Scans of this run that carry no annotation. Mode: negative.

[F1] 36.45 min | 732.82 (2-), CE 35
{(686.18,291) (686.89,153) (709.15,999) (710.26,48)}

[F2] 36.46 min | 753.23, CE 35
{(294.10,46) (427.02,95) (439.03,47) (527.10,999) (528.23,80) (529.56,57) (545.27,351) (546.33,52) (559.12,276) (561.26,50) (571.48,58) (577.10,212) (600.92,54) (614.92,43) (616.68,57) (647.13,71) (662.29,66) (663.03,53) (674.87,51) (678.88,233) (684.65,54) (689.03,169) (690.25,72) (692.72,139) (703.31,70) (705.77,220) (706.69,202) (707.61,173) (708.74,148) (719.00,270) (720.30,75) (721.00,577) (722.14,53) (734.08,61) (735.10,75) (736.30,73)}

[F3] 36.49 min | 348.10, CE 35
{(207.01,999) (208.13,32) (278.92,26) (290.84,244) (304.01,999) (305.05,57)}

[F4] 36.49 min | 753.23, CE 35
{(303.93,96) (379.99,101) (401.60,120) (426.96,99) (428.14,95) (437.78,80) (527.15,999) (528.17,199) (533.54,87) (544.89,413) (545.97,286) (547.73,170) (559.05,343) (577.26,90) (592.04,98) (615.76,71) (624.63,92) (647.15,465) (648.34,108) (668.38,71) (672.29,138) (677.05,125) (679.05,453) (684.46,149) (687.14,93) (688.99,114) (705.46,226) (706.33,241) (708.80,87) (719.12,907) (720.07,231) (721.08,915) (722.04,282) (726.50,98) (733.18,132) (735.10,99)}

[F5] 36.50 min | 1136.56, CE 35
{(857.25,38) (1041.19,35) (1081.54,27) (1088.14,26) (1090.24,999)}

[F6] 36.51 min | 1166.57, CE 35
{(1005.78,127) (1006.81,22) (1118.97,35) (1120.38,999)}

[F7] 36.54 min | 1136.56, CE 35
{(857.21,49) (858.14,24) (1040.95,47) (1081.45,22) (1088.28,45) (1090.17,999)}

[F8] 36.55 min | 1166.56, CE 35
{(905.91,27) (1005.86,123) (1006.88,54) (1118.22,33) (1120.26,999)}

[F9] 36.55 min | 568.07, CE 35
{(206.95,199) (304.01,162) (347.85,999) (348.82,48) (430.87,25) (499.56,38) (500.80,32) (508.96,24) (510.93,23) (520.54,48) (521.80,36) (522.88,44) (524.94,23) (536.05,22) (548.66,30) (550.74,36)}

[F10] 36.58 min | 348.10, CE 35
{(206.97,958) (207.99,32) (278.83,25) (290.82,267) (304.03,999) (305.17,48)}

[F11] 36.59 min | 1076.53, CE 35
{(1030.23,999)}

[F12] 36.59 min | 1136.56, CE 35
{(631.25,25) (857.33,54) (1041.04,73) (1041.88,28) (1088.08,126) (1089.16,90) (1090.22,999)}

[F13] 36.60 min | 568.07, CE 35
{(206.93,199) (218.97,21) (304.10,193) (322.75,22) (347.87,999) (349.06,26) (431.51,21) (498.62,28) (501.78,23) (508.50,21) (518.32,24) (520.97,36) (521.81,68) (523.01,48)}

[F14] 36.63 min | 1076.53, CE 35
{(1030.38,999)}

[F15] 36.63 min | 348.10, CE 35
{(206.96,991) (208.07,28) (278.89,25) (290.80,256) (304.01,999) (305.08,56)}

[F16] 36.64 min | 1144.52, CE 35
{(1030.37,26) (1052.29,25) (1098.12,999)}

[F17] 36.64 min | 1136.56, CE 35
{(631.24,23) (857.33,45) (858.24,30) (1031.15,23) (1041.05,52) (1066.30,28) (1068.31,21) (1088.21,434) (1089.46,367) (1090.30,999)}

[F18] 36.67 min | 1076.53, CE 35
{(1030.23,999)}

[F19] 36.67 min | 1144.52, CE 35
{(1030.19,22) (1052.36,21) (1098.11,999)}

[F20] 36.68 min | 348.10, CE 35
{(206.96,987) (208.04,29) (278.86,22) (290.86,258) (304.04,999) (304.97,64)}

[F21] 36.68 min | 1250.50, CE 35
{(868.27,69) (869.36,35) (898.35,68) (899.44,30) (1030.24,999) (1031.24,371)}

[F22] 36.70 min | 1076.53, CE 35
{(1030.32,999)}

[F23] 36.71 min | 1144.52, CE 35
{(1030.35,21) (1098.10,999)}

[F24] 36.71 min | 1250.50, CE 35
{(868.27,84) (869.32,28) (898.32,82) (899.44,29) (1030.26,999) (1031.27,296)}

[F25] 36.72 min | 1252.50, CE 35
{(868.27,68) (869.24,29) (898.29,64) (899.33,30) (1030.28,999) (1031.28,438) (1032.23,108)}

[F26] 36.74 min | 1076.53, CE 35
{(1030.25,999)}

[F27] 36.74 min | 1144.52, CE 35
{(1030.36,27) (1098.20,999)}

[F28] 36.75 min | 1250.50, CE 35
{(868.32,77) (869.34,21) (898.31,94) (899.40,31) (1030.24,999) (1031.27,244)}

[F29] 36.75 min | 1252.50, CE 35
{(868.32,68) (869.35,30) (898.27,69) (899.28,25) (1030.25,999) (1031.27,403) (1032.27,103)}

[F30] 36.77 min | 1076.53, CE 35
{(1030.21,999)}

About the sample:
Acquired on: Thermo Scientific LTQ FT
